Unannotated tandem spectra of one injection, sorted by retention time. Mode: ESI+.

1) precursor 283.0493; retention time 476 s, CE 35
strong (>30%): 89.0595 133.0857 263.0929 83.8680 88.8782 89.0629 107.9219 79.0191

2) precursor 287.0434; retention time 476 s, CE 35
strong (>30%): 86.0597 173.4640 131.0813 173.4548
medium (5-30%): 67.6151 71.3717 224.1986 80.4493 125.2254 121.5774 67.6411 80.8232

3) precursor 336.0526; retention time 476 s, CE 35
strong (>30%): 173.4575 147.3573 147.3744 147.3659 262.6800 147.3482 60.9829 147.3386 130.7274 82.1508 169.5876 114.1568 76.7693 60.9696 147.3836 146.2277 78.3964

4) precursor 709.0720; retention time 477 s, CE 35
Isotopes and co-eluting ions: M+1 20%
strong (>30%): 283.0515 285.0485 177.0443
medium (5-30%): 336.0555 338.0509 179.0411 89.0598 340.2613 681.4432 89.0129 201.0906 600.3992

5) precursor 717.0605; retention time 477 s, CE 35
strong (>30%): 287.0456 289.0428 285.0485 179.0414
medium (5-30%): 181.0384 340.0500 342.0446 177.0440 285.0322 314.7654 511.9272 328.7967 99.8831

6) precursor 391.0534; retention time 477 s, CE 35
strong (>30%): 173.4561 173.4654 149.0227
medium (5-30%): 102.9969 180.5531 370.6424 206.9534 75.1594 96.3107 72.1217 221.3204

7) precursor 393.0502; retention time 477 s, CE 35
strong (>30%): 107.0248 241.2863 387.2301 232.2076 339.3470 111.8940 302.8742

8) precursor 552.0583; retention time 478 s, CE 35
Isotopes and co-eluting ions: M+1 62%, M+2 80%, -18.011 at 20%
strong (>30%): 89.0593 177.1117 282.0060 133.0852 129.8570 136.9429 198.9869 241.9317

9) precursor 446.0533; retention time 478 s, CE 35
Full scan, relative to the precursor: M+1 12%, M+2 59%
strong (>30%): 179.0403 71.0367 443.4156 180.0838 177.0429 88.0632 161.9328

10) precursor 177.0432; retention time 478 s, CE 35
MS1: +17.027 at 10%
strong (>30%): 173.4627 147.3609 147.3696 147.3421 153.9368 147.3508 147.3787 173.4555 56.6489 94.8990 59.6065 66.8410 62.1877 88.1634 85.7756 78.3857

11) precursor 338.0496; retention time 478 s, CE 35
strong (>30%): 323.0839 195.0868 83.0222 125.9204

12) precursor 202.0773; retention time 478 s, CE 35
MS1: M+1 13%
strong (>30%): 202.0770
weak (<5%): 159.0398 117.0335 132.1223

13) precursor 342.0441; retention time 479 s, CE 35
strong (>30%): 173.4576 87.0437 233.6488 111.5938 92.5885 200.4830 188.7927 60.4006 106.7328 115.2112 182.7208 70.6373 91.4425

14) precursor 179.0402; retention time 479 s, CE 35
strong (>30%): 136.0211 73.0283 82.9876

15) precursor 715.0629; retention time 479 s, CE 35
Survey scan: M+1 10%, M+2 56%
strong (>30%): 287.0458 285.0488 179.0413 177.0441 289.0421 338.0493
medium (5-30%): 340.0489 283.0514 342.0462 89.0598 111.9894 151.1089 322.9240 181.0380

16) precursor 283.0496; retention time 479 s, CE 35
strong (>30%): 173.4561 89.0594 67.1631
medium (5-30%): 68.9774 172.2653 208.3923 67.1649 151.5509 270.3983 57.0696

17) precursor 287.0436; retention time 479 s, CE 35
strong (>30%): 131.0811 86.0597 225.0885 255.7729 64.0740 253.8857 96.8957 221.1827
medium (5-30%): 135.1408 154.1198

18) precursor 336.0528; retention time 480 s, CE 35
strong (>30%): 151.0959 251.1310 303.3271 97.1147

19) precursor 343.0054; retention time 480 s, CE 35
strong (>30%): 240.2310 340.3309 330.0422 135.9089 97.0192 87.9775

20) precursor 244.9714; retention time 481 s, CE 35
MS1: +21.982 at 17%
strong (>30%): 84.0805 244.9720 134.9582 172.9734
medium (5-30%): 225.1502 63.9179

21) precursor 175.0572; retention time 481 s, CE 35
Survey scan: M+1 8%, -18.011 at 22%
strong (>30%): 87.0437 92.9033 151.9406 98.9835 67.9638 90.9569 135.8911 80.9427 50.9755

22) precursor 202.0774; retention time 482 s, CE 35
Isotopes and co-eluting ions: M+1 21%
strong (>30%): 202.0771
weak (<5%): 102.0909 80.9731 163.1243 121.1584 98.0100 139.9660 177.9593 154.9284

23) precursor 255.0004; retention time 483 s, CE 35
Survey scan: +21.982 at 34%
strong (>30%): 172.9736 227.0061 134.9581 185.0265 131.9709 132.9787 195.1368 174.1816
medium (5-30%): 194.0742 83.9852

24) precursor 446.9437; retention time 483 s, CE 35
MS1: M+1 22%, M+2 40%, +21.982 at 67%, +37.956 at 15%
strong (>30%): 356.9116 314.9015
medium (5-30%): 381.6866 80.9733 281.9761 79.8749

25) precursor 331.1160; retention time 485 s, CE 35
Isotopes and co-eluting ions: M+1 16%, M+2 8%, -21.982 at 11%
strong (>30%): 98.9837 173.4606 331.1153
medium (5-30%): 62.6806 65.7211 72.2524 125.2235 161.2275 62.8419 62.4097 88.2124

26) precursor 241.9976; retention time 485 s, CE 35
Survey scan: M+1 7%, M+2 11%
strong (>30%): 241.9972 78.0994

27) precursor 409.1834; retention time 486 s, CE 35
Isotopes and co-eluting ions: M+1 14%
strong (>30%): 409.1828
medium (5-30%): 241.9977 107.8541 292.1514 177.0750 231.9395 142.0065 385.0477 367.1818

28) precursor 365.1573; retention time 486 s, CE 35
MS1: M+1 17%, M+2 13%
strong (>30%): 365.1573
medium (5-30%): 112.8953 199.1983 360.2852 190.0514 153.8368 223.1503 235.1893

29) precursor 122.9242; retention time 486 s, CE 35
strong (>30%): 81.0444 84.1107 102.9722

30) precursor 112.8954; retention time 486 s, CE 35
strong (>30%): 70.0648 96.0801 68.4209 78.6914 72.3383 101.3465 53.6691 59.3085
medium (5-30%): 53.8402 57.8611 91.2031 56.5442 52.4745 60.5857

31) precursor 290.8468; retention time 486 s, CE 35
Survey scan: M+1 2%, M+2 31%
strong (>30%): 122.9241
weak (<5%): 206.8853

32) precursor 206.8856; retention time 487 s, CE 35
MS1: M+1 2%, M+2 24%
strong (>30%): 122.9240
medium (5-30%): 198.0795
weak (<5%): 81.0056 58.0223

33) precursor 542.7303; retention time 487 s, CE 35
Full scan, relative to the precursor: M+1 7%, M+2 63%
strong (>30%): 122.9239 206.8852 290.8463

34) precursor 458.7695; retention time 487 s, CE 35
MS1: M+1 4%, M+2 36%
strong (>30%): 122.9240 206.8852
medium (5-30%): 290.8466

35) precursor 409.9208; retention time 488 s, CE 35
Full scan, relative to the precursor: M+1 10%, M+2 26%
strong (>30%): 241.9973
medium (5-30%): 70.0648
weak (<5%): 240.8869 298.2369 135.8484

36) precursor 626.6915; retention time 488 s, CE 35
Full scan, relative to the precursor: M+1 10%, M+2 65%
strong (>30%): 122.9240 290.8462 206.8851
weak (<5%): 591.6385 343.6560

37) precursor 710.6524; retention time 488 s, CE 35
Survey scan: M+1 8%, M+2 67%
strong (>30%): 290.8488 122.9250 206.8869
medium (5-30%): 458.7734 374.8112
weak (<5%): 692.7303 514.6621 657.1909 630.6865 224.7502 256.2694 82.9309 305.8675

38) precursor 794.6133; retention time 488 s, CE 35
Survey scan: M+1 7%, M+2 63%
strong (>30%): 290.8464 206.8852 122.9240
medium (5-30%): 458.7701 374.8085
weak (<5%): 282.9460 547.4310 381.3195 390.6726 141.0905 133.1696 121.9481

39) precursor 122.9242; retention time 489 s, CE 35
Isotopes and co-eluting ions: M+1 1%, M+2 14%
strong (>30%): 95.0601 80.0492 81.8781

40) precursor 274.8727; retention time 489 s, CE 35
strong (>30%): 122.9241
medium (5-30%): 143.1053 129.1017 131.1189 174.0213 244.2364

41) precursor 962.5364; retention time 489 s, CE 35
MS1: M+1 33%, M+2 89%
strong (>30%): 206.8854 290.8466 458.7700 122.9241
medium (5-30%): 542.7308 374.8094 660.4122 540.7355 682.1317 311.9166 221.9511 525.9438 209.2589 174.8353 135.1264 135.9257
weak (<5%): 118.0500

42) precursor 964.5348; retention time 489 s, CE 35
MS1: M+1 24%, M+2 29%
strong (>30%): 206.8853 122.9240 290.8465 292.8450 458.7697
medium (5-30%): 460.7679 208.8832 374.8087 542.7313 124.9220 699.6107 124.0446

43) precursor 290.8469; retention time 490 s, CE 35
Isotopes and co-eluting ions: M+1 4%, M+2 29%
strong (>30%): 122.9241
weak (<5%): 206.8855

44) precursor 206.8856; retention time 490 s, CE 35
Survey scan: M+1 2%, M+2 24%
strong (>30%): 122.9241
medium (5-30%): 173.4631 173.4544
weak (<5%): 92.5052 175.7859 65.6622 52.1498 63.7170 81.4768 138.3885 141.6298

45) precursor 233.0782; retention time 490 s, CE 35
strong (>30%): 173.4623 173.4545 159.0365 56.9108 62.7347 104.2345 101.5824 63.2869

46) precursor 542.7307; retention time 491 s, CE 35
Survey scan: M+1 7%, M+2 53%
strong (>30%): 122.9240 206.8853 290.8464

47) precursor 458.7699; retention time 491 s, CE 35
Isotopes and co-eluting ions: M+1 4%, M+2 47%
strong (>30%): 122.9240 206.8852
weak (<5%): 290.8463

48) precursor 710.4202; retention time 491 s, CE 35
strong (>30%): 122.9250 290.8488 206.8869
medium (5-30%): 710.4249
weak (<5%): 318.0753 340.3056 102.9824 296.7080

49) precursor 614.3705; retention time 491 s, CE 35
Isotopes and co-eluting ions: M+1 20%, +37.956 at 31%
strong (>30%): 614.3693
medium (5-30%): 122.9238 159.1988 296.8353 271.9019 198.9885

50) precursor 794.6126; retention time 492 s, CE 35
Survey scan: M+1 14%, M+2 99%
strong (>30%): 290.8465 122.9240 206.8852
medium (5-30%): 458.7704 374.8094 563.3905 689.4339 437.3338 680.3879 412.6636 187.0958 735.4420 269.0858 188.0214 156.0764 161.9360 124.1197
weak (<5%): 107.0055

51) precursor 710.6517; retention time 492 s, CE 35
strong (>30%): 290.8488 122.9250 206.8869
medium (5-30%): 403.1707 555.3685 420.3067 510.1676 393.0169 466.8525 557.6091 403.2036 108.0019

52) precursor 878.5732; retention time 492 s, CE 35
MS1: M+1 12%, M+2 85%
strong (>30%): 290.8464 206.8853 122.9240 458.7694
medium (5-30%): 297.2755 549.0717 423.9658 667.7708 474.9092 295.9444 203.2151 155.1348 103.9543 103.0923

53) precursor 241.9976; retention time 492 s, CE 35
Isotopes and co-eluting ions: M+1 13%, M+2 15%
strong (>30%): 86.0597 129.1018 72.0805
medium (5-30%): 138.1509

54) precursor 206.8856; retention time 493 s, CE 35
strong (>30%): 122.9241
medium (5-30%): 173.4611 63.2045 136.2808 96.8465 83.7596 153.3457 189.1210 81.5347 139.4869 157.4282 120.6520 139.7496 55.1770

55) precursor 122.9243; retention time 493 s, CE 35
strong (>30%): 63.2831 78.2820 54.5634 66.5984 74.0389 51.4957 61.2188 69.3041 64.0469 58.6111

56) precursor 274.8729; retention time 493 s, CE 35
strong (>30%): 122.9241
medium (5-30%): 163.2049 146.0141 153.1178 254.1862 228.9310 217.2278 182.2114

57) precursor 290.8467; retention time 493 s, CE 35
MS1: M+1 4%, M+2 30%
strong (>30%): 122.9241
medium (5-30%): 173.4592
weak (<5%): 81.4129 239.3395 77.1766 149.1793 160.7630 104.6632 88.3494 142.4031 250.2104 61.5907 85.5275

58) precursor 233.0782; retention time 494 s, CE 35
strong (>30%): 60.9757 80.9335 65.0317 224.7639 149.9990 70.0048

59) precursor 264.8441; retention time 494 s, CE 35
strong (>30%): 112.8953
medium (5-30%): 177.1120 110.9289 239.0266 246.1636 243.9907 104.0844

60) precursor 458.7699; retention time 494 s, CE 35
strong (>30%): 122.9239 169.0279 358.3639 191.1174 419.9726 301.1361 226.7970 381.9516 158.2071 204.1311

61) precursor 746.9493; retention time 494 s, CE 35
strong (>30%): 746.9506
medium (5-30%): 349.2701 421.8135 603.7062 308.2949 196.1891 197.2223 198.8713 184.9080 137.8889 137.9023 141.8944 115.8406 111.8854 103.9819

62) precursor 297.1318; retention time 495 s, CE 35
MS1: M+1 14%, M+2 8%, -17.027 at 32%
strong (>30%): 155.0396 183.1371 297.1331 81.0693 279.2303 93.0694 65.8941 85.0849 67.0540

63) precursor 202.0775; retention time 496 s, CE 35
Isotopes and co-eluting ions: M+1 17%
strong (>30%): 202.0771
weak (<5%): 72.9332 93.8833

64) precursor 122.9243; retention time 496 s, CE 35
strong (>30%): 80.0490 81.0444 105.8602 75.8719

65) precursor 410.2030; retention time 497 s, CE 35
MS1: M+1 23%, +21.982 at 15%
strong (>30%): 98.0598 70.0648 115.0864 382.2076 239.1019 126.0548

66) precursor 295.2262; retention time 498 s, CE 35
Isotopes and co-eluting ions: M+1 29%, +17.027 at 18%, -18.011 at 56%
strong (>30%): 277.2162 99.0742 98.0509 268.8483 236.1353 86.0960

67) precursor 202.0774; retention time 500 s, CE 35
strong (>30%): 144.1014
medium (5-30%): 202.0771
weak (<5%): 84.0804 58.0649

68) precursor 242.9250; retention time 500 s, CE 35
strong (>30%): 173.4550 173.4638 156.5157 62.2236 60.4111 134.1951 235.6316 126.7942 118.0458 110.2642 144.0142

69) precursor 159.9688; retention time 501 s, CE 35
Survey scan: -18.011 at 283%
strong (>30%): 93.0363 137.9126 98.0929 139.1580

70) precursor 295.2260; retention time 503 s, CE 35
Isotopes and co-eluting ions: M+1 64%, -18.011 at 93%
strong (>30%): 277.2163 119.9109 265.0163 114.1331 90.9762 259.0607 107.0354

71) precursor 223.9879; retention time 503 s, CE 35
strong (>30%): 173.4589 147.3574 147.3770 111.2440 63.5775 147.3679 147.3467 167.1145 64.3524 64.6588 58.2163
medium (5-30%): 146.9164

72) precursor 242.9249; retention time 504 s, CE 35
strong (>30%): 173.4621 147.7429 65.6350 186.3796 157.1520 57.0560 152.2955

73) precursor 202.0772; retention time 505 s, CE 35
strong (>30%): 144.1015
medium (5-30%): 202.0772
weak (<5%): 58.0649 84.0805

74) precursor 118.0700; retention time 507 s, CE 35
strong (>30%): 58.0649 59.0727

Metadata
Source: Homo sapiens
Acquired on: Obitrap ID-X Tribrid
Clinical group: deceased body donor
Time: 872 days post-mortem
Material: tibial bone
Decomposition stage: Skeletonised
Method: HILIC, positive ESI, metabolomics
Project: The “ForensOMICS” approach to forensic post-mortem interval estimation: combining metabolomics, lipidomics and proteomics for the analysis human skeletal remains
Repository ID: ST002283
